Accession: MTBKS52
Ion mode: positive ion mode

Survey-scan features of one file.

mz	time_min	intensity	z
555.571	16.71	1.5e1	-
636.634	16.72	4.8e1	-
595.582	16.72	3.7e1	-
394.304	16.73	8.6e1	-
783.572	16.73	5.2e1	-
662.644	16.73	4.9e1	-
637.612	16.73	3.2e1	-
217.108	16.73	2.4e1	-
564.545	16.73	5.6e1	-
357.255	16.73	4.3e1	-
563.512	16.73	3.9e1	-
660.634	16.73	3.9e1	-
652.663	16.73	3.7e1	-
656.589	16.73	2.8e1	-
529.421	16.73	2.0e1	-
593.568	16.74	3.7e1	-
487.372	16.74	3.0e1	-
641.579	16.74	1.8e1	-
624.192	16.75	7.1e1	-
604.575	16.75	5.0e1	-
613.182	16.75	4.2e1	-
626.196	16.75	3.9e1	-
607.596	16.75	3.5e1	-
570.575	16.75	3.2e1	-
583.594	16.75	3.0e1	-
103.959	16.75	2.4e1	-
638.213	16.76	4.4e1	-
638.643	16.76	4.0e1	-
520.466	16.76	2.7e1	-
575.519	16.76	2.7e1	-
597.598	16.76	2.6e1	-
399.311	16.76	2.5e1	-
498.490	16.76	2.0e1	-
536.514	16.77	4.6e1	-
662.659	16.77	4.6e1	-
508.480	16.77	2.3e1	-
578.550	16.78	6.1e1	-
616.569	16.78	4.7e1	-
615.153	16.78	2.6e1	-
261.136	16.78	2.2e1	-
640.193	16.78	2.0e1	-
511.510	16.78	1.8e1	-
578.559	16.79	5.6e1	-
688.673	16.79	3.5e1	-
586.504	16.79	3.4e1	-
613.170	16.79	3.3e1	-
643.567	16.79	2.4e1	-
341.265	16.79	2.3e1	-
555.565	16.79	1.9e1	-
564.540	16.79	5.6e1	-
602.551	16.79	4.7e1	-
670.595	16.79	4.1e1	-
558.503	16.79	2.2e1	-
111.017	16.79	1.8e1	-
596.592	16.80	5.7e1	-
644.600	16.80	4.3e1	-
649.628	16.80	3.2e1	-
102.128	16.80	3.1e1	-
534.489	16.80	2.9e1	-
357.258	16.81	3.8e1	-
563.522	16.81	3.6e1	-
489.341	16.81	2.6e1	-
590.553	16.82	6.3e1	-
634.610	16.82	5.4e1	1
593.577	16.82	5.4e1	-
609.598	16.82	4.2e1	-
567.550	16.82	3.8e1	-
399.317	16.82	3.6e1	-
672.630	16.82	3.2e1	-
520.478	16.82	2.4e1	-
103.957	16.82	2.2e1	-
694.475	16.82	1.9e1	-
618.579	16.83	6.4e1	-
646.624	16.83	4.9e1	-
676.659	16.83	4.6e1	-
643.593	16.83	3.5e1	-
524.510	16.83	3.5e1	-
129.989	16.83	2.2e1	-
182.191	16.84	5.3e1	-
593.562	16.84	4.7e1	-
631.582	16.84	3.7e1	-
661.618	16.84	2.7e1	-
525.498	16.84	2.5e1	-
523.490	16.84	2.4e1	-
584.485	16.84	2.1e1	-
102.093	16.84	1.8e1	-
538.531	16.84	4.3e1	-
678.671	16.84	3.4e1	-
341.269	16.84	3.1e1	-
507.452	16.84	1.5e1	-
492.440	16.84	1.5e1	-
604.569	16.85	7.0e1	-
594.587	16.85	6.8e1	-
540.535	16.85	4.4e1	-
589.534	16.85	4.1e1	-
526.522	16.85	3.9e1	-
642.587	16.85	3.1e1	-
553.540	16.86	3.5e1	-
680.645	16.86	3.1e1	-
663.645	16.86	2.8e1	-
718.735	16.86	1.6e1	-
674.627	16.87	4.3e1	-
599.507	16.87	3.2e1	-
704.702	16.87	2.8e1	-
528.414	16.87	2.5e1	-
673.640	16.87	2.3e1	-
484.376	16.87	2.3e1	-
616.455	16.87	2.0e1	-
327.246	16.87	1.5e1	-
606.585	16.88	7.2e1	-
608.601	16.88	6.7e1	-
632.598	16.88	5.7e1	-
406.328	16.88	5.6e1	-
617.568	16.88	4.2e1	-
522.491	16.88	3.6e1	-
415.287	16.88	3.2e1	-
399.307	16.88	3.0e1	-
751.497	16.88	2.5e1	-
763.546	16.88	2.1e1	-
691.494	16.88	2.0e1	-
695.649	16.88	1.6e1	-
616.568	16.89	5.0e1	-
609.584	16.89	3.7e1	-
577.524	16.89	3.5e1	-
655.585	16.89	2.6e1	-
644.587	16.90	4.7e1	-
633.588	16.90	4.5e1	-
690.674	16.90	4.0e1	-
589.546	16.90	3.7e1	-
557.474	16.90	2.7e1	-
587.518	16.90	2.5e1	-
630.577	16.90	5.0e1	-
579.552	16.90	4.6e1	-
551.521	16.90	3.2e1	-
601.522	16.90	3.1e1	-
610.182	16.90	2.6e1	-
523.504	16.90	2.0e1	-
503.420	16.90	2.0e1	-
529.410	16.90	1.6e1	-
685.438	16.90	1.5e1	-
578.558	16.91	6.5e1	-
524.501	16.91	4.6e1	-
617.560	16.91	3.8e1	-
149.025	16.91	2.8e1	-
764.539	16.91	2.4e1	-
371.273	16.91	1.9e1	-
564.545	16.92	5.8e1	-
357.258	16.92	5.4e1	-
605.567	16.92	5.4e1	-
616.560	16.92	5.2e1	-
536.508	16.92	4.7e1	-
573.482	16.92	2.8e1	-
722.607	16.92	2.2e1	-
487.363	16.92	2.2e1	-
521.139	16.92	1.9e1	-
566.549	16.93	6.7e1	1
607.591	16.93	4.7e1	-
524.506	16.93	4.1e1	-
591.556	16.93	4.1e1	-
581.562	16.93	4.0e1	-
540.541	16.93	3.9e1	-
533.480	16.93	2.4e1	-
552.178	16.94	7.8e1	1
519.131	16.94	5.0e1	-
621.602	16.94	4.5e1	-
562.523	16.94	4.4e1	-
559.090	16.94	4.1e1	-
558.087	16.94	4.0e1	-
574.525	16.94	3.6e1	-
585.491	16.94	2.4e1	-
564.186	16.95	8.4e1	1
552.537	16.95	5.7e1	-
559.080	16.95	3.6e1	-
510.493	16.95	3.5e1	-
443.330	16.95	3.1e1	-
634.618	16.95	6.1e1	-
538.524	16.95	4.9e1	-
558.493	16.95	2.6e1	-
658.607	16.96	4.1e1	-
609.601	16.96	3.9e1	-
626.553	16.96	2.7e1	-
508.474	16.96	2.5e1	-
663.652	16.96	2.5e1	-
631.565	16.97	3.3e1	-
639.573	16.97	2.7e1	-
671.615	16.97	2.1e1	-
509.479	16.97	1.9e1	-
518.453	16.97	1.6e1	-
380.317	16.97	1.6e1	-
663.467	16.98	5.2e1	-
595.573	16.98	4.1e1	-
688.661	16.98	3.7e1	-
537.505	16.98	3.6e1	-
385.292	16.98	2.8e1	-
563.515	16.98	2.6e1	-
544.480	16.98	2.4e1	-
129.985	16.98	1.7e1	-
103.960	16.98	1.5e1	-
674.641	16.99	4.6e1	-
551.531	16.99	3.1e1	-
273.169	16.99	2.9e1	-
575.514	16.99	2.6e1	-
657.601	16.99	2.6e1	-
568.571	17.00	5.8e1	1
638.638	17.00	5.4e1	-
576.533	17.00	4.8e1	-
644.608	17.00	4.3e1	-
393.300	17.00	3.3e1	-
313.235	17.00	2.8e1	-
704.703	17.00	2.7e1	-
102.089	17.00	2.1e1	-
526.411	17.00	1.5e1	-
401.291	17.01	4.6e1	-
574.511	17.01	4.1e1	-
619.572	17.01	4.0e1	-
570.595	17.01	2.0e1	-
632.595	17.01	4.5e1	-
553.536	17.01	3.4e1	-
512.510	17.01	3.0e1	-
520.479	17.01	2.7e1	-
570.448	17.01	2.2e1	-
547.485	17.01	2.0e1	-
952.580	17.02	6.8e1	-
636.639	17.02	6.5e1	-
615.530	17.02	6.1e1	-
620.603	17.02	6.0e1	-
646.619	17.02	4.3e1	-
587.516	17.02	3.8e1	-
588.538	17.02	3.7e1	-
628.568	17.02	3.4e1	-
669.604	17.02	2.6e1	-
702.673	17.02	2.3e1	-
538.517	17.03	4.5e1	-
631.581	17.03	3.0e1	-
445.310	17.03	2.6e1	-
657.620	17.03	2.0e1	-
284.180	17.04	6.0e1	-
193.158	17.04	5.1e1	-
175.148	17.04	5.0e1	-
374.303	17.05	8.2e1	-
685.438	17.05	6.8e1	-
408.319	17.05	5.9e1	-
339.649	17.05	5.8e1	-
376.319	17.05	5.0e1	-
336.322	17.05	4.6e1	-
679.673	17.05	3.7e1	-
968.613	17.05	3.6e1	-
249.171	17.05	2.9e1	-
1295.387	17.05	1.5e1	-
975.549	17.06	7.9e1	1
649.647	17.06	7.6e1	-
549.503	17.06	3.0e1	-
1127.450	17.06	2.6e1	-
1044.523	17.06	2.0e1	-
1128.471	17.06	1.9e1	-
570.590	17.07	2.5e1	-
535.481	17.07	2.4e1	-
598.643	17.07	1.9e1	-
634.614	17.08	6.9e1	-
505.426	17.08	2.0e1	-
102.094	17.08	1.9e1	-
928.544	17.09	4.5e1	-
1027.559	17.09	3.5e1	-
633.609	17.09	3.5e1	-
401.289	17.09	3.3e1	-
217.105	17.09	2.8e1	-
414.272	17.09	2.3e1	-
761.563	17.09	1.9e1	-
582.592	17.10	6.7e1	-
614.513	17.10	6.6e1	-
637.625	17.10	4.4e1	-
617.556	17.10	4.4e1	-
696.637	17.10	2.4e1	-
1066.537	17.10	1.6e1	-
468.391	17.10	1.6e1	-
596.604	17.11	7.3e1	-
893.477	17.11	7.1e1	-
562.521	17.11	5.9e1	-
853.447	17.11	5.4e1	1
652.655	17.11	5.2e1	-
577.539	17.11	4.4e1	-
487.354	17.11	3.6e1	-
537.499	17.11	3.4e1	-
714.683	17.11	2.5e1	-
916.440	17.11	1.5e1	-
620.603	17.11	8.0e1	-
678.682	17.11	6.1e1	-
688.654	17.11	5.1e1	-
609.609	17.11	4.7e1	-
551.515	17.11	4.4e1	-
575.522	17.11	4.2e1	-
601.524	17.11	4.0e1	-
520.485	17.11	3.7e1	-
443.333	17.11	3.4e1	-
583.586	17.11	3.1e1	-
509.474	17.11	2.5e1	-
523.499	17.11	2.4e1	-
495.463	17.11	2.2e1	-
457.337	17.11	1.8e1	-
848.483	17.11	1.8e1	-
144.983	17.12	7.7e1	-
340.347	17.12	7.5e1	-
650.649	17.12	6.8e1	-
674.646	17.12	6.4e1	-
662.647	17.12	6.3e1	-
524.514	17.12	5.1e1	-
567.560	17.12	4.9e1	-
928.555	17.12	4.1e1	-
102.127	17.12	3.4e1	-
573.495	17.12	3.4e1	-
507.455	17.12	2.0e1	-
357.255	17.13	5.4e1	-
619.585	17.13	5.0e1	-
413.268	17.13	4.9e1	-
744.685	17.13	3.1e1	-
708.504	17.13	2.8e1	-
112.086	17.13	2.8e1	-
366.319	17.13	2.7e1	-
580.563	17.14	8.2e1	-
590.547	17.14	7.1e1	-
660.632	17.14	6.3e1	-
647.617	17.14	4.8e1	-
702.664	17.14	3.8e1	-
704.691	17.14	3.6e1	-
718.690	17.14	3.3e1	-
399.296	17.14	3.2e1	-
518.449	17.14	2.0e1	-
498.379	17.14	1.8e1	-
582.584	17.15	6.5e1	-
646.611	17.15	5.7e1	-
538.530	17.15	5.6e1	-
510.491	17.15	3.8e1	-
700.632	17.15	3.7e1	-
393.292	17.15	2.4e1	-
506.459	17.15	2.2e1	-
533.360	17.15	1.9e1	-
438.380	17.15	1.8e1	-
648.619	17.16	7.2e1	-
610.612	17.16	6.9e1	-
607.593	17.16	5.0e1	-
572.495	17.16	4.9e1	-
563.519	17.16	4.2e1	-
645.604	17.16	4.1e1	-
629.572	17.16	3.8e1	-
410.348	17.16	1.7e1	-
603.547	17.17	6.1e1	-
524.502	17.17	4.4e1	-
693.650	17.17	3.8e1	-
129.986	17.17	2.4e1	-
452.401	17.17	2.3e1	-
730.692	17.17	2.2e1	-
265.962	17.17	2.1e1	-
414.264	17.17	1.9e1	-
492.448	17.17	1.7e1	-
331.205	17.17	1.5e1	-
666.661	17.17	5.0e1	-
591.556	17.17	5.0e1	-
633.598	17.17	4.6e1	-
631.596	17.17	4.5e1	-
584.588	17.17	3.1e1	-
542.557	17.17	2.7e1	-
545.459	17.17	2.6e1	-
558.475	17.17	2.5e1	-
618.586	17.18	7.4e1	-
659.615	17.18	4.2e1	-
663.647	17.18	3.8e1	-
102.129	17.18	3.5e1	-
525.510	17.18	3.3e1	-
313.237	17.18	3.1e1	-
705.671	17.18	3.0e1	-
593.565	17.19	6.1e1	-
621.593	17.19	5.1e1	-
539.524	17.19	4.4e1	-
419.311	17.19	4.3e1	-
728.660	17.19	3.4e1	-
584.603	17.19	3.0e1	-
533.474	17.19	2.8e1	-
102.090	17.19	2.0e1	-
566.548	17.20	8.2e1	1
576.540	17.20	6.8e1	-
664.648	17.20	6.5e1	-
554.555	17.20	6.3e1	-
644.592	17.20	5.6e1	-
642.575	17.20	5.5e1	-
672.616	17.20	5.0e1	1
146.981	17.20	4.2e1	-
468.408	17.20	2.6e1	-
103.958	17.20	2.5e1	-
746.723	17.20	2.2e1	-
341.259	17.20	2.1e1	-
679.456	17.20	1.5e1	-
638.643	17.21	6.2e1	-
591.548	17.21	6.1e1	-
589.531	17.21	5.4e1	-
692.679	17.21	5.0e1	-
601.527	17.21	4.3e1	-
670.603	17.21	4.2e1	-
599.514	17.21	3.8e1	-
521.470	17.21	2.8e1	-
732.701	17.21	2.6e1	-
